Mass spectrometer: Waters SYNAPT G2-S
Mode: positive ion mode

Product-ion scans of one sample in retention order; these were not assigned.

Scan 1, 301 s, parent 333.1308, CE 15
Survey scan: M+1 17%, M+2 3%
    116.9342 <39>
    166.9345 <38>
    200.2553 <63>
    200.8818 <46>
    201.0265 <46>
    203.0837 <42>
    204.9509 <42>
    218.0242 <52>
    224.9781 <55>
    229.0568 <41>
    233.9115 <45>
    235.8511 <44>
    250.8378 <100>
    251.8415 <45>

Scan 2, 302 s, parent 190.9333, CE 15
    105.0696 <25>
    105.9813 <50>
    118.1449 <49>
    133.0653 <70>
    135.0444 <35>
    144.8406 <25>
    146.1433 <34>
    161.0486 <48>
    165.9881 <100>
    175.8649 <56>
    177.9812 <76>
    183.0108 <64>
    187.1339 <27>
    187.8491 <31>

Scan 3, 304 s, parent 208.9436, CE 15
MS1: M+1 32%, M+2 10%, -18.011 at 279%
    116.9358 <15>
    120.9543 <16>
    121.9807 <22>
    132.9041 <67>
    138.9629 <69>
    141.0714 <15>
    148.9109 <28>
    149.9062 <100>
    150.9142 <45>
    156.9659 <28>
    166.9610 <24>
    167.0854 <26>
    167.9169 <21>
    194.8735 <21>

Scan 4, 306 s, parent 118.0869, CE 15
    118.0881 <100>

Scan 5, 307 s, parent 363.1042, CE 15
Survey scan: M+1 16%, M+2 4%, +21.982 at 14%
    125.0978 <44>
    137.0341 <52>
    142.9877 <57>
    174.0957 <72>
    199.0205 <79>
    229.0832 <44>
    234.0146 <41>
    239.8183 <100>
    250.1101 <44>
    260.8124 <47>
    279.3427 <47>
    286.7201 <48>
    291.0359 <55>
    309.0565 <48>

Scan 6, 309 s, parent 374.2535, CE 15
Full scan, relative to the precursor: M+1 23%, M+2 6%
    107.0853 <26>
    135.1166 <33>
    144.1030 <16>
    147.1147 <14>
    151.0133 <18>
    183.0493 <13>
    206.1519 <18>
    249.0450 <14>
    278.7916 <16>
    279.3276 <14>
    289.0536 <14>
    297.1665 <14>
    297.8173 <15>
    374.2510 <100>

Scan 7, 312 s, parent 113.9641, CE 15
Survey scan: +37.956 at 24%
    100.6376 <100>
    102.9041 <29>

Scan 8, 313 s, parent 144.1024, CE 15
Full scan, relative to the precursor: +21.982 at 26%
    129.0695 <59>
    144.1043 <100>

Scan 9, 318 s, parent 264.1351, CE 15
    107.0483 <34>
    132.9039 <54>
    133.9109 <100>
    141.0558 <44>
    149.9058 <44>
    151.0764 <69>
    151.9223 <44>
    165.1282 <52>
    170.0591 <90>
    183.0818 <34>
    184.9939 <75>
    203.0696 <40>
    231.0791 <38>
    245.0953 <22>

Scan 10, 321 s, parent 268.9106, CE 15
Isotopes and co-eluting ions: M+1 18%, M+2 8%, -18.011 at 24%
    107.0503 <77>
    141.0160 <64>
    148.9228 <67>
    163.0443 <85>
    183.0162 <69>
    193.8674 <90>
    195.0834 <95>
    199.9339 <100>
    210.8807 <100>
    211.0027 <75>
    214.0604 <77>
    217.1089 <67>
    226.9988 <72>
    253.0044 <79>

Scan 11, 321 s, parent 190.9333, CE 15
    103.0550 <35>
    110.0594 <34>
    112.9659 <19>
    117.0300 <23>
    121.0635 <19>
    131.0506 <47>
    140.0630 <25>
    153.0367 <43>
    154.0578 <22>
    154.0655 <100>
    162.0250 <30>
    163.0248 <25>
    173.0418 <48>
    178.0655 <82>

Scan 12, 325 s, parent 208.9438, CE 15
    122.9705 <31>
    130.9277 <71>
    132.9017 <35>
    132.9059 <53>
    138.9645 <52>
    141.9570 <45>
    149.9061 <100>
    150.9162 <58>
    151.1039 <61>
    155.0431 <31>
    166.0079 <33>
    167.9197 <55>
    169.9164 <33>
    194.0004 <58>

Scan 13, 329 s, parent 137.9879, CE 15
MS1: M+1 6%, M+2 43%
    129.3279 <100>

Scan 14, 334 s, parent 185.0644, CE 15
    105.0707 <38>
    115.0557 <100>
    131.0853 <43>
    142.0774 <45>
    144.8977 <32>
    155.0876 <43>

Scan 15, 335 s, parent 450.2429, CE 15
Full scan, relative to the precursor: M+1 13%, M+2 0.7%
    105.0327 <2>
    123.0459 <9>
    124.1439 <2>
    136.1096 <2>
    138.0918 <11>
    173.0435 <2>
    202.1549 <2>
    275.1278 <2>
    275.1643 <3>
    276.1598 <100>
    277.1622 <16>
    308.3569 <2>
    440.0417 <2>
    450.2432 <48>

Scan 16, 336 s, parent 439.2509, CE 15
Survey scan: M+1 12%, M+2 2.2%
    135.9607 <47>
    151.0774 <84>
    176.0712 <49>
    185.0131 <53>
    204.0767 <100>
    234.9879 <56>
    257.8676 <71>
    265.1207 <49>
    289.0146 <68>
    309.1297 <60>
    350.1631 <62>
    371.0092 <82>
    397.1981 <47>
    421.2021 <65>

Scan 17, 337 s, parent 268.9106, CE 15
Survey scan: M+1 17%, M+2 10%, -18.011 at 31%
    117.0682 <19>
    121.0638 <33>
    123.9771 <17>
    130.0513 <100>
    130.1717 <18>
    138.0266 <27>
    160.8850 <33>
    161.1248 <19>
    171.9877 <17>
    180.0984 <17>
    198.0155 <17>
    198.9350 <29>
    210.0900 <26>
    228.8894 <23>

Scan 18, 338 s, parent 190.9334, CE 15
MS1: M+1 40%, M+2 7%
    105.0685 <40>
    110.9729 <60>
    123.9955 <39>
    127.0093 <69>
    132.9075 <64>
    133.1003 <62>
    152.0472 <90>
    165.0700 <33>
    174.1071 <57>
    176.0446 <100>

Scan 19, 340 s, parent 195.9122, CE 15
    113.9657 <86>
    114.9690 <40>
    115.0536 <31>
    115.9633 <70>
    116.9602 <28>
    125.0954 <40>
    127.0514 <36>
    138.9499 <28>
    138.9643 <62>
    141.0677 <30>
    144.9616 <38>
    155.0027 <100>
    189.0626 <38>
    191.9018 <42>

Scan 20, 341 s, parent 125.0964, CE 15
    114.6853 <100>

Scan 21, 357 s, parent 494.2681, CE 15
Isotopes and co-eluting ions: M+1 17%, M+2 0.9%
    133.8626 <12>
    168.0729 <12>
    220.9996 <11>
    317.1070 <35>
    317.1328 <19>
    318.1069 <19>
    319.1162 <13>
    320.1996 <14>
    321.0937 <13>
    321.1671 <18>
    322.1404 <100>
    341.1389 <13>
    345.1293 <12>
    360.1604 <12>

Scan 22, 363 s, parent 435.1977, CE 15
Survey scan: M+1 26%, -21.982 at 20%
    135.0780 <47>
    152.0596 <53>
    168.8896 <47>
    181.0131 <82>
    229.0930 <51>
    237.1202 <46>
    260.0662 <70>
    260.1340 <63>
    261.1436 <44>
    267.0292 <67>
    309.1640 <80>
    403.2009 <100>
    418.2018 <48>
    435.1967 <54>

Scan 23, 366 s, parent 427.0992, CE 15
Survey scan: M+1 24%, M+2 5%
    104.0611 <55>
    108.0883 <45>
    128.0597 <61>
    133.1029 <46>
    165.0904 <100>
    183.1154 <78>
    209.1321 <70>
    235.1030 <99>
    251.1666 <68>
    253.1412 <54>
    258.0000 <53>
    258.0737 <50>
    370.7882 <63>
    383.1313 <46>

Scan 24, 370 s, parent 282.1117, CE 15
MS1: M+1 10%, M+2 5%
    111.0267 <67>
    131.0860 <55>
    133.1004 <88>
    134.0755 <66>
    134.0982 <67>
    134.9906 <78>
    135.8721 <100>
    160.0771 <67>
    180.0660 <65>
    182.0683 <64>
    183.0885 <55>
    186.1053 <88>
    198.9279 <78>
    248.1505 <69>

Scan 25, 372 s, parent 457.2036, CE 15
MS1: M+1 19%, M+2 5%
    146.0596 <6>
    169.1568 <6>
    222.1340 <7>
    241.1241 <6>
    281.1721 <100>
    282.1728 <11>
    282.1828 <7>
    283.1291 <9>
    338.7132 <9>
    344.6629 <7>
    400.7974 <6>
    407.3755 <6>
    435.0087 <10>
    457.2031 <19>

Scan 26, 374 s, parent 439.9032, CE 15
    137.0098 <19>
    158.9041 <52>
    167.0395 <17>
    211.0643 <16>
    227.1259 <20>
    228.1078 <21>
    248.0441 <16>
    248.1312 <18>
    263.0901 <100>
    267.1027 <19>
    338.0779 <35>
    355.1911 <17>
    382.0926 <19>
    395.2539 <17>

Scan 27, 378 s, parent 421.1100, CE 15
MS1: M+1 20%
    126.9690 <65>
    133.0330 <39>
    141.0168 <32>
    161.0667 <35>
    167.0920 <32>
    181.0941 <37>
    200.0845 <81>
    205.0539 <60>
    207.0676 <100>
    207.0715 <45>
    231.1398 <35>
    257.0666 <46>
    351.2820 <33>
    357.1767 <32>

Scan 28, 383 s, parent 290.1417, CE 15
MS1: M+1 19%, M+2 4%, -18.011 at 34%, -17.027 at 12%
    110.0325 <6>
    115.0549 <35>
    116.0589 <8>
    127.0520 <5>
    131.0868 <5>
    135.0446 <5>
    143.0491 <45>
    159.0485 <5>
    171.0431 <26>
    173.0583 <7>
    181.0618 <5>
    201.0562 <100>
    202.0588 <15>
    210.0742 <6>

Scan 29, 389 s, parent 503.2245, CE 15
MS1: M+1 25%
    227.1391 <37>
    281.0375 <31>
    326.1721 <85>
    327.1542 <42>
    327.1893 <83>
    328.1610 <39>
    329.2044 <36>
    331.1192 <31>
    331.1838 <24>
    377.2491 <42>
    383.3261 <24>
    422.9524 <33>
    442.1867 <26>
    503.2237 <100>

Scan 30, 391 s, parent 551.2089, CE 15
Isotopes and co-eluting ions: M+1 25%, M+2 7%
    195.0663 <14>
    331.1204 <42>
    375.1771 <100>
    375.1849 <26>
    375.2046 <24>
    375.2121 <24>
    376.1633 <12>
    376.1806 <26>
    376.2604 <11>
    377.2329 <13>
    378.2260 <13>
    379.1308 <9>
    471.2343 <8>
    535.2961 <9>

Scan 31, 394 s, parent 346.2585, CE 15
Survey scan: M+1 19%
    107.0863 <43>
    109.1055 <41>
    112.9919 <38>
    148.0761 <36>
    173.1028 <49>
    184.0432 <36>
    200.1667 <51>
    230.1166 <37>
    255.0724 <73>
    269.2732 <57>
    301.1320 <61>
    305.9681 <58>
    306.0817 <38>
    346.2600 <100>

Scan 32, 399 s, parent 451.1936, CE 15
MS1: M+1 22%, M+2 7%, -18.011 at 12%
    122.0103 <22>
    144.9316 <100>
    158.0905 <16>
    169.1048 <20>
    184.9925 <18>
    229.1250 <27>
    275.1627 <29>
    275.7199 <26>
    279.1581 <23>
    312.0903 <36>
    397.9843 <27>
    435.1588 <19>
    436.2747 <28>
    451.1962 <19>

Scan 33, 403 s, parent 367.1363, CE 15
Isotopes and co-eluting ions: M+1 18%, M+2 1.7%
    100.9692 <57>
    103.9849 <65>
    105.0693 <75>
    128.0612 <100>
    130.0670 <67>
    183.0111 <85>
    183.1171 <55>
    196.8520 <56>
    232.8585 <55>
    281.0990 <70>
    290.1592 <90>
    318.0806 <67>
    320.0740 <83>
    350.1632 <57>

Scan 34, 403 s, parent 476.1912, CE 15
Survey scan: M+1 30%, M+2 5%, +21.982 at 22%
    107.0853 <61>
    119.0851 <65>
    121.1019 <67>
    149.0585 <70>
    178.0054 <57>
    191.1803 <79>
    200.1390 <61>
    268.8618 <55>
    299.1608 <88>
    333.1418 <100>
    340.1346 <60>
    344.1311 <73>
    358.2766 <70>
    410.6754 <75>

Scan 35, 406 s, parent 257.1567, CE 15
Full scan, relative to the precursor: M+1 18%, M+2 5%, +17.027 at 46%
    102.9490 <85>
    109.1032 <71>
    114.9997 <66>
    115.0551 <61>
    126.9450 <90>
    135.1151 <56>
    141.0701 <80>
    143.0859 <100>
    158.0740 <80>
    169.0744 <56>
    177.1658 <78>
    213.0106 <59>
    214.0844 <61>
    243.0734 <88>

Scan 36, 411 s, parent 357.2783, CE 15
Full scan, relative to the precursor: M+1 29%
    105.0697 <74>
    107.0855 <84>
    108.0878 <61>
    109.1005 <93>
    117.0698 <76>
    119.0861 <100>
    133.1018 <64>
    144.1020 <65>
    147.1153 <76>
    207.1372 <68>
    233.9266 <58>
    243.1741 <63>
    314.9869 <99>
    357.2747 <60>

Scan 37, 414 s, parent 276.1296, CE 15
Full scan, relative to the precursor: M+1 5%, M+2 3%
    107.0045 <41>
    110.9996 <93>
    128.0611 <40>
    145.0411 <32>
    156.8924 <71>
    173.0502 <62>
    173.0677 <46>
    177.0582 <32>
    196.0920 <42>
    201.0445 <49>
    201.0496 <100>
    205.1304 <44>
    233.1582 <34>
    259.0996 <33>

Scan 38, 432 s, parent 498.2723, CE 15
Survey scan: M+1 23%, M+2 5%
    149.1318 <34>
    159.1143 <30>
    184.9920 <84>
    207.0177 <52>
    214.0395 <31>
    215.1723 <36>
    307.7635 <47>
    325.0373 <32>
    325.1607 <46>
    338.1078 <100>
    343.0006 <41>
    380.1722 <36>
    446.3630 <37>
    449.1935 <30>

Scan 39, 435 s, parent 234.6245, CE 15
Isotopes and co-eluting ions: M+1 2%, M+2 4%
    112.9917 <37>
    119.0516 <80>
    119.0852 <57>
    130.9317 <92>
    133.9054 <35>
    134.0969 <80>
    136.9321 <57>
    139.0349 <45>
    143.0869 <45>
    151.9572 <37>
    175.1109 <63>
    178.1330 <65>
    195.1410 <100>
    208.0228 <39>

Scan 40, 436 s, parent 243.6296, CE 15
    114.9568 <47>
    116.9295 <70>
    118.9427 <100>
    120.0823 <43>
    131.0855 <77>
    143.0166 <40>
    152.1081 <49>
    158.9400 <40>
    164.0500 <64>
    170.1096 <40>
    179.0347 <36>
    189.1517 <60>
    190.9998 <79>
    195.0802 <64>

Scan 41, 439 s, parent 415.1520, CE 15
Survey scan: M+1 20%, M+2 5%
    109.1037 <62>
    125.9499 <85>
    142.9360 <65>
    142.9396 <76>
    156.9794 <87>
    162.1167 <64>
    207.1352 <100>
    217.0365 <58>
    239.0771 <55>
    241.1221 <68>
    252.1013 <60>
    260.0262 <58>
    280.1871 <68>
    314.1256 <70>

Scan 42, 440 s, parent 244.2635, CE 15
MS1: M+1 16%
    116.0625 <37>
    126.0371 <53>
    130.0644 <42>
    131.0868 <65>
    143.0738 <60>
    144.0086 <100>
    156.0782 <81>
    161.0964 <37>
    161.9790 <51>
    164.1489 <65>
    177.1023 <49>
    185.1249 <74>
    188.1074 <49>
    196.1007 <77>

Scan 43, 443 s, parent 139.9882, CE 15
    100.9562 <100>
    109.9106 <80>

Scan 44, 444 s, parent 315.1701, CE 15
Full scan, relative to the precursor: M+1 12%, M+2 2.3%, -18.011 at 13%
    120.0825 <89>
    121.0658 <45>
    141.0682 <100>
    145.1042 <33>
    159.1197 <45>
    160.0912 <38>
    182.9989 <70>
    187.0975 <47>
    193.0200 <42>
    208.0863 <42>
    261.1807 <35>
    282.9154 <85>
    299.1622 <35>
    315.1747 <38>

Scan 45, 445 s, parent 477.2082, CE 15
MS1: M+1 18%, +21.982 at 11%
    188.8876 <20>
    194.9359 <17>
    195.8257 <17>
    233.0371 <16>
    286.2191 <21>
    304.0524 <19>
    334.7707 <16>
    368.6866 <20>
    395.0456 <25>
    421.3333 <21>
    422.1516 <16>
    436.6555 <17>
    460.1917 <21>
    477.2112 <100>

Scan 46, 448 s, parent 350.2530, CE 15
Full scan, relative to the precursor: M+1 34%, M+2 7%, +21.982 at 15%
    115.0582 <55>
    115.0935 <59>
    121.0889 <30>
    122.9757 <62>
    131.0878 <39>
    170.0361 <47>
    182.9338 <47>
    224.0976 <100>
    224.9111 <42>
    231.1213 <38>
    249.0705 <32>
    276.0299 <36>
    290.9374 <32>
    306.0506 <32>

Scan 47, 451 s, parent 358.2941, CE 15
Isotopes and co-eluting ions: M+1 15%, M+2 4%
    124.9891 <42>
    133.1016 <47>
    144.1028 <41>
    175.1135 <42>
    202.8857 <47>
    207.0705 <68>
    221.0145 <55>
    237.1245 <79>
    258.3120 <63>
    279.1220 <50>
    301.1361 <58>
    323.3865 <47>
    342.2171 <100>
    343.1436 <50>

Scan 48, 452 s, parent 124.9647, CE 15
    121.6364 <100>
    122.0511 <44>

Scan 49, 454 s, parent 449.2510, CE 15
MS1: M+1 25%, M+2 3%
    180.0015 <17>
    185.0679 <36>
    276.0617 <19>
    295.8001 <26>
    312.8175 <17>
    314.2455 <16>
    333.0134 <19>
    347.1511 <18>
    349.7621 <21>
    351.0999 <16>
    374.6686 <19>
    374.8385 <17>
    393.7139 <16>
    449.2492 <100>

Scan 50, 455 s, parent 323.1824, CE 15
    105.0710 <53>
    129.0660 <50>
    156.8914 <60>
    175.1122 <45>
    190.1628 <41>
    217.1820 <38>
    217.8807 <33>
    219.2152 <55>
    239.1345 <53>
    241.0332 <35>
    246.8870 <53>
    267.2120 <78>
    283.0550 <36>
    323.1831 <100>

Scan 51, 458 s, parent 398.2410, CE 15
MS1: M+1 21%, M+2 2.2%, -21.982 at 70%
    398.2408 <100>

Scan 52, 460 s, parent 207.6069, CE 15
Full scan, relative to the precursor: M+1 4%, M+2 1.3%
    117.9583 <29>
    122.0579 <100>
    122.0706 <16>
    124.9659 <13>
    136.0954 <21>
    153.9723 <31>

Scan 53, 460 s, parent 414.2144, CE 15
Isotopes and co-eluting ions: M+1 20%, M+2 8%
    117.0691 <57>
    135.9852 <51>
    159.1164 <43>
    183.1172 <55>
    199.1481 <66>
    202.0499 <53>
    215.1441 <55>
    267.8870 <45>
    300.8794 <64>
    305.1803 <45>
    315.1333 <100>
    332.1145 <68>
    333.0254 <57>
    371.1664 <96>

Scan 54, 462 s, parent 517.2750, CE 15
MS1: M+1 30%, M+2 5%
    199.0207 <4>
    270.1728 <3>
    300.0856 <2>
    341.2444 <100>
    342.2478 <19>
    517.2755 <9>

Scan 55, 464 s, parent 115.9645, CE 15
    110.5828 <56>
    110.5961 <100>

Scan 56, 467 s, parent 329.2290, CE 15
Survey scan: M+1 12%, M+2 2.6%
    140.8966 <59>
    165.1158 <61>
    166.0784 <41>
    172.1101 <37>
    175.0185 <67>
    193.0475 <53>
    204.1776 <67>
    210.8760 <47>
    228.1085 <49>
    247.1205 <47>
    249.8322 <75>
    265.0276 <33>
    296.3245 <39>
    313.2595 <100>

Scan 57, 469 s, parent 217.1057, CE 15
    115.0536 <39>
    124.0903 <100>
    129.0718 <56>
    131.0876 <73>
    136.0706 <56>
    143.0707 <37>
    144.0758 <37>
    171.8191 <39>
    172.0770 <59>
    176.0529 <56>
    187.0413 <46>
    189.0445 <37>

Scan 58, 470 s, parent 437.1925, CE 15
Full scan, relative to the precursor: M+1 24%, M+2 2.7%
    135.9056 <4>
    144.1423 <2>
    188.1151 <3>
    239.9842 <5>
    241.1299 <3>
    289.9343 <3>
    303.1233 <5>
    307.7257 <4>
    343.0631 <3>
    370.6826 <3>
    397.4462 <3>
    400.0316 <3>
    404.3198 <3>
    437.1916 <100>

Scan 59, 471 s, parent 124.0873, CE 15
    115.4571 <100>

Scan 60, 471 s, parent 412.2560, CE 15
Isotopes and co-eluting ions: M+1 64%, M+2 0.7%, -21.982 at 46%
    140.0696 <100>
    155.0005 <77>
    197.0837 <98>
    245.1204 <48>
    280.8497 <62>
    289.1115 <55>
    316.9013 <62>
    320.7927 <48>
    324.8115 <70>
    330.1365 <62>
    332.1625 <50>
    362.0070 <52>
    371.1588 <85>
    371.1663 <92>
